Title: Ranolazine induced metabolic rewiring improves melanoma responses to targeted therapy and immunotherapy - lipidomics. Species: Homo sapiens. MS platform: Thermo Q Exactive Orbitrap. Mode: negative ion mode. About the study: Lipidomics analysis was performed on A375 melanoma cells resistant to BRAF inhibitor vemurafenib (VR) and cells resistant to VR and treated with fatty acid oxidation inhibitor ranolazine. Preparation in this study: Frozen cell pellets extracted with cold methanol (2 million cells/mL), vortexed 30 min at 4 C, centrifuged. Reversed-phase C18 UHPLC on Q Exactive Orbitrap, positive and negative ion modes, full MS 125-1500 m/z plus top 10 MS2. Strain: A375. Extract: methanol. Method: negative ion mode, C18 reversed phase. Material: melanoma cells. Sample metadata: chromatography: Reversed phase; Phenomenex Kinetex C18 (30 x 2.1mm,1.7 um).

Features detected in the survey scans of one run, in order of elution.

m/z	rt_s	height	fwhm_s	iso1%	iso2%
597.509	152	1.4e5	4	-	-
157.050	152	8.5e4	6	-	-
379.323	152	7.1e4	11	-	-
401.182	152	6.6e4	10	-	-
372.276	152	6.4e4	6	-	-
481.427	152	6.4e4	12	-	-
275.114	152	6.2e4	9	-	-
327.291	152	6.1e4	9	-	-
487.400	152	6.0e4	12	-	-
255.087	152	5.9e4	8	-	-
436.206	152	5.9e4	35	-	-
299.223	152	5.9e4	15	-	-
171.065	152	5.8e4	16	-	-
477.270	152	5.4e4	18	-	-
199.061	152	5.4e4	3	-	-
257.212	152	5.2e4	9	-	-
395.318	152	5.2e4	6	-	-
235.979	152	5.2e4	31	-	-
495.405	152	4.8e4	5	-	-
367.286	152	4.8e4	15	-	-
373.150	152	4.6e4	12	-	-
501.152	152	4.6e4	3	-	-
131.070	152	3.8e4	8	-	-
195.102	152	3.6e4	10	-	-
155.107	152	3.2e4	6	-	-
507.150	153	8.2e4	5	-	-
451.379	153	7.9e4	4	-	-
425.363	153	7.8e4	12	-	-
282.958	153	6.7e4	4	-	-
243.087	153	6.6e4	6	-	-
225.025	153	6.2e4	7	-	-
417.250	153	6.0e4	4	-	-
413.255	153	5.5e4	7	-	-
341.161	153	5.4e4	5	-	-
313.202	153	5.3e4	5	-	-
343.139	153	4.7e4	7	-	-
325.202	153	4.7e4	17	-	-
327.145	153	4.6e4	5	-	-
186.157	153	4.4e4	60	-	-
195.139	153	4.2e4	10	-	-
